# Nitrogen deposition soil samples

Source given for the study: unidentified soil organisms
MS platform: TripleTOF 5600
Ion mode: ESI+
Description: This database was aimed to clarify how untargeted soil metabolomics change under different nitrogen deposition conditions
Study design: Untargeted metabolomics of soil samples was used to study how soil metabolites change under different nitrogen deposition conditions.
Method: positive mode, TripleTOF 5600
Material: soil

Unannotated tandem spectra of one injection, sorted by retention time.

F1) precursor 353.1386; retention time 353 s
Ion m/z;I
69.0019;6
69.0718;29
91.0530;4
95.0449;23
123.0399;19
137.0591;18
141.0660;9
147.0420;33
175.0370;36
195.0440;16
195.1337;11
201.0577;11
231.1015;74
243.0642;24
275.0547;19
285.0703;23
285.0874;13
289.1428;7
289.2125;20
297.0732;100

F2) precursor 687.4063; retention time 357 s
Ion m/z;I
120.0835;7
227.1735;5
233.1672;5
243.1366;6
261.1639;7
290.2713;29
291.2668;6
298.2088;6
310.2111;7
338.2156;9
345.1738;10
356.2166;5
364.2131;5
374.2459;5
376.1866;5
390.2070;5
405.2560;10
409.2451;13
411.0953;4
427.2736;4
458.2540;7
485.2770;7
504.3309;11
522.3259;15
529.2885;11
556.3151;6
574.3203;8
642.3880;5
651.3781;6
651.4005;8
652.4086;12
669.3795;6
669.4042;10
669.4208;7
670.4117;5
687.4072;100

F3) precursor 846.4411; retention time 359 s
Ion m/z;I
119.0859;24
135.0809;7
281.1389;9
295.1173;2
397.2014;3
415.2106;100
432.2383;25

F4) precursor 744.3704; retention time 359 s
Ion m/z;I
119.0867;31
135.0822;7
242.2484;8
281.1359;6
281.1490;2
290.2713;39
295.1260;3
295.2484;5
330.2572;4
415.2147;100
416.2122;6
432.2386;20

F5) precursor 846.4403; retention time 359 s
Ion m/z;I
119.0858;29
135.0806;12
147.0658;2
281.1388;18
295.1180;4
397.2015;5
415.2101;100
416.2139;4
432.2374;29

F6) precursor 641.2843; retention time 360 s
Ion m/z;I
98.9769;2
119.0858;45
124.9896;4
133.0617;3
135.0833;3
144.0248;4
160.0445;4
161.0964;3
166.0383;27
185.0081;8
203.0267;2
211.0628;6
227.0812;16
233.0517;5
233.0753;45
245.0306;5
257.0281;3
257.0390;3
259.0732;3
278.1017;3
300.1111;68
319.0885;3
320.0708;3
367.1482;74
379.1106;4
391.1096;10
434.1823;100
434.6855;37
453.1606;30
454.1642;2
525.1801;8
526.1817;2

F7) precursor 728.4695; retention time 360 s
Ion m/z;I
95.0869;4
107.0852;5
114.1305;2
119.0850;44
124.9975;5
133.0626;5
135.0822;11
137.1330;3
145.0968;3
161.1399;3
166.0410;4
185.1185;3
187.1444;3
198.1843;4
214.1793;10
226.1726;3
233.0731;9
261.2242;13
278.2471;28
279.2345;41
281.1360;3
281.1533;3
296.2594;100
312.2582;8
314.2714;54
415.2103;39
434.1775;10
437.1921;3
453.1666;5

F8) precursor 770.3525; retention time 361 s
Ion m/z;I
119.0855;28
135.0799;11
147.0739;2
281.1255;3
281.1446;5
339.1230;4
397.1953;3
415.2109;100
432.2271;8
432.2507;13
721.2834;3

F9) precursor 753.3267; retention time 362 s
Ion m/z;I
69.0391;3
107.0849;6
119.0856;71
129.0542;3
135.0809;15
147.0642;8
271.0616;7
281.1420;6
283.0605;14
295.1158;3
338.1495;24
338.2776;6
339.1244;100
339.2719;3
367.1167;3
397.1107;2
397.1923;2
415.2154;68
437.1980;8
437.2168;2
438.2055;9
697.2045;5

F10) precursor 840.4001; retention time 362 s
Ion m/z;I
119.0856;38
135.0852;10
158.0499;25
225.0884;44
281.1382;6
283.0662;14
292.1219;100
339.1282;7
339.1568;13
339.2700;10
359.1571;75
359.1747;15
359.6626;19
368.1526;3
375.1190;31
415.2157;86
425.2245;7
426.1945;85
426.2168;4
426.2456;30
426.6955;73
427.1913;4
432.2261;37
432.2538;11
434.1720;15
437.1887;43
437.2175;8
438.1927;38
453.1519;8
460.2650;12
574.1967;17
633.2927;100
633.7956;93
735.3130;46
840.3975;39

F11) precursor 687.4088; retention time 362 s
Ion m/z;I
119.0896;6
120.0790;10
185.1263;6
199.1460;5
213.1646;4
239.2110;5
267.2072;7
273.1692;6
277.1176;12
279.1770;4
312.2349;19
331.1643;10
376.1844;35
390.2003;4
411.2941;5
423.2607;25
430.2339;11
453.1666;8
475.2420;8
475.2599;8
489.2661;20
522.3105;4
522.3300;4
525.3073;8
529.2869;4
560.3532;16
570.3195;26
574.3313;40
585.2514;15
588.3259;15
588.3469;17
642.3888;11
659.3932;54
669.3787;9
669.4163;14
687.3992;100

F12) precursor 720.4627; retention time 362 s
Ion m/z;I
119.0861;38
135.0804;10
147.0651;4
281.1357;7
281.1564;2
295.1116;3
415.2114;100
432.2366;31

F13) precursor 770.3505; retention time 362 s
Ion m/z;I
107.0908;2
119.0851;24
135.0809;7
281.1406;11
295.1223;3
339.1279;3
415.2137;100
432.2394;27
752.4294;3

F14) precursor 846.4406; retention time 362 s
Ion m/z;I
119.0860;27
135.0814;10
281.1389;14
295.1193;4
397.2004;4
415.2112;100
432.2382;26

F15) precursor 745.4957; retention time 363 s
Ion m/z;I
80.0515;14
91.0536;3
107.0875;7
119.0850;44
120.0881;8
135.0802;16
136.0900;4
147.0650;5
214.1752;3
279.2216;5
279.2324;2
281.1385;8
282.1383;4
295.1134;2
296.2518;2
296.2674;9
314.2695;10
415.1820;3
415.2091;100
416.2132;43
432.2310;7
432.2486;10
433.2460;14
437.1906;13

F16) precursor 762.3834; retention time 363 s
Ion m/z;I
91.0519;3
111.0441;4
119.0857;31
127.0414;5
135.0815;5
173.0785;5
281.1357;8
348.1874;13
348.2019;7
348.2427;11
415.2088;100
415.2286;20
432.2269;20
432.2434;12
432.2622;8
437.1995;20
453.1660;26
545.2616;8
745.3414;16
745.3797;20

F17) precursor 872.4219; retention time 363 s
Ion m/z;I
91.0532;2
119.0851;18
135.0806;7
281.1413;6
415.2072;75
432.2320;22
437.1936;100

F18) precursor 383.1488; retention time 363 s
Ion m/z;I
135.0446;5
137.0583;10
191.1048;3
197.0540;7
200.0786;4
201.0980;5
213.0530;4
227.0721;6
229.0852;6
239.0755;7
241.0826;4
256.0740;4
257.0782;3
259.0951;7
269.0771;8
271.0638;12
271.0928;6
279.0577;3
281.0458;7
281.0770;4
283.0720;4
284.0639;17
285.0806;7
286.0816;6
295.0599;4
297.0405;5
297.0749;8
299.0906;40
312.0444;3
312.0637;9
313.0682;8
327.0619;8
327.0829;48
327.1597;10
368.1326;5
383.1444;100

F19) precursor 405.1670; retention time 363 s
Ion m/z;I
68.9987;3
69.0732;4
95.0846;2
107.0880;5
119.0854;4
123.0440;9
123.0572;2
133.0682;4
135.1195;3
137.0613;2
147.0794;3
151.0379;18
153.0164;13
157.1050;4
171.0807;4
173.1053;7
179.0345;100
181.0867;3
185.1070;3
185.1377;8
187.1467;3
197.0922;6
212.1208;5
217.2006;3
227.1438;33
312.0619;4
333.2869;17
351.2789;7

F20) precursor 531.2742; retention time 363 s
Ion m/z;I
83.0508;3
91.0554;4
107.0880;3
111.0470;4
119.0860;100
129.0573;2
133.0658;13
135.0817;2
199.1100;3
243.1006;4
263.1272;11
307.1138;2
411.1837;5

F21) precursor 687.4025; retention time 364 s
Ion m/z;I
86.0944;2
119.0869;5
120.0821;5
199.1428;2
213.1595;4
239.2197;2
247.1434;3
249.1274;4
277.1208;6
310.1810;5
312.2341;7
328.1898;7
376.1763;4
390.1775;3
415.2178;3
429.2512;3
430.2223;3
459.2962;6
471.2535;5
475.2574;8
516.1569;4
522.3216;5
529.3098;3
543.3156;5
570.3197;5
570.3354;3
588.3484;17
641.4049;3
642.3754;3
642.3936;5
659.4087;3
659.4250;6
669.3773;4
669.4048;10
669.4328;2
687.4094;100

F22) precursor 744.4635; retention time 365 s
Ion m/z;I
119.0865;28
135.0827;5
281.1378;10
415.2124;100
416.2105;4
432.2395;25
726.4341;4

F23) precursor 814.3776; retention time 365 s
Ion m/z;I
119.0852;31
135.0796;9
281.1411;11
295.1151;4
383.1500;9
415.2107;100
417.2226;3
432.2393;18
437.1947;4
779.2772;2
814.3734;4

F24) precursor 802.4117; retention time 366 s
Ion m/z;I
119.0857;21
135.0800;6
281.1407;9
295.1240;3
414.1496;3
415.2131;100
432.2386;25

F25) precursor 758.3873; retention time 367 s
Ion m/z;I
119.0847;3
137.0592;12
221.1178;10
315.0866;10
315.0978;5
315.1247;28
371.1527;46
371.1830;100

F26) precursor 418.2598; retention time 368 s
Ion m/z;I
46.0680;64
80.0484;10
111.0447;37
119.0812;8
129.0518;15
201.1105;100
211.1135;5
401.2070;30

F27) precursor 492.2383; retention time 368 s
Ion m/z;I
77.0395;1
80.0548;1
91.0547;3
105.0699;10
107.0489;31
119.0504;7
121.0654;7
131.0529;11
131.0882;2
133.0662;14
145.0660;41
147.0804;11
159.0822;13
161.0594;5
163.0766;41
187.0811;4
189.0930;11
207.0991;3
219.1001;3
221.0876;2
239.1055;6
251.1005;5
251.1149;11
261.0815;5
265.1192;8
267.1032;8
269.1153;20
295.1367;6
325.1434;37
428.1386;9
439.3001;6
451.0626;7
492.2320;100

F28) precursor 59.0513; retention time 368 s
Ion m/z;I
41.0417;7
42.0135;12
43.0208;100
44.0280;5
53.0034;5
59.0524;10

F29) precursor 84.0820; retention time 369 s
Ion m/z;I
41.0416;37
41.9092;3
42.0363;100
43.0557;19
54.0130;3
57.9356;3
68.0524;4

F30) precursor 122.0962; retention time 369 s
Ion m/z;I
41.0411;6
41.0459;2
42.0352;2
42.0467;4
51.0230;1
53.0410;5
53.0468;7
65.0371;4
66.0502;3
67.0411;5
67.0578;1
77.0386;19
79.0551;35
81.0733;16
92.0485;5
93.0562;1
94.0631;1
104.0486;6
105.0702;4
106.0651;25
107.0733;16
120.0783;6
122.0949;100

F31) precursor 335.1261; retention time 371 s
Ion m/z;I
93.0698;3
335.1252;100

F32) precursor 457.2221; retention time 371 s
Ion m/z;I
91.0572;6
103.0540;8
119.0504;16
121.0683;20
123.0440;5
133.0648;8
137.0608;29
142.0776;4
149.0638;9
151.0385;9
151.0754;45
152.0620;4
171.1199;4
177.0555;6
178.0565;4
191.0360;14
191.0936;5
191.1102;11
203.1093;71
205.0835;11
205.1249;39
207.0947;17
219.0666;10
233.0820;39
237.0987;7
297.0773;23
327.0849;44
327.1032;6
345.0936;38
367.1283;6
383.1521;100
389.1525;4
411.1567;30
439.1964;7
439.2103;7
457.2260;23

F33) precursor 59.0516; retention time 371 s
Ion m/z;I
41.0415;7
42.0137;12
43.0215;100
44.0285;9
53.0062;4
59.0506;14

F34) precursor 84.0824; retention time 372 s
Ion m/z;I
41.0423;35
42.0381;100
43.0581;22

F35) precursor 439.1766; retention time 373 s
Ion m/z;I
91.0521;16
123.0436;13
151.0419;56
151.0737;65
153.0214;14
161.1360;7
163.0782;18
175.0794;30
177.0473;30
203.1064;24
205.1226;24
207.0958;18
217.1262;21
219.0661;32
233.0836;89
269.0443;26
269.0553;9
271.0458;9
271.0668;19
282.0556;14
283.0527;14
297.0767;66
311.0949;15
325.1023;56
325.1125;44
337.1094;21
339.1282;42
365.0897;16
367.1613;11
371.1179;22
383.1053;17
383.1364;47
383.1567;100
393.1691;51
421.1675;9
421.2985;18

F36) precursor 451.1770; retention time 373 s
Ion m/z;I
77.0390;5
105.0703;9
107.0481;37
108.0539;19
115.0526;9
133.0649;5
171.0797;5
181.0894;23
182.0872;20
182.0970;8
183.0455;8
187.0728;8
201.1707;9
203.1176;11
223.1377;28
224.1323;9
319.0890;7
330.1305;7
349.1741;4
350.1170;11
363.1344;15
369.1389;10
387.1681;28
405.1658;4
415.1507;59
415.1849;8
433.1658;100

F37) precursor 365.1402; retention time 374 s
Ion m/z;I
91.0570;7
153.0189;71
171.0404;12
179.0394;3
183.0413;5
197.0531;3
240.2316;7
291.0578;18
291.0740;49
333.1038;9
333.1283;13
335.0878;83
365.1368;100

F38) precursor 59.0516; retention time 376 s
Ion m/z;I
41.0413;7
42.0148;12
42.0210;2
43.0212;100
44.0316;8
59.0515;14

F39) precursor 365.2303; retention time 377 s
Ion m/z;I
81.0707;3
153.0204;4
165.0704;8
171.0495;6
307.0546;7
307.0635;9
333.0824;40
333.1019;15
335.0608;100
335.0883;21
350.0846;12

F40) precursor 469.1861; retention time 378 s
Ion m/z;I
107.0857;2
161.0611;10
177.0549;3
205.0843;2
217.0865;27
219.1051;2
245.0813;5
393.1329;100
451.1739;14
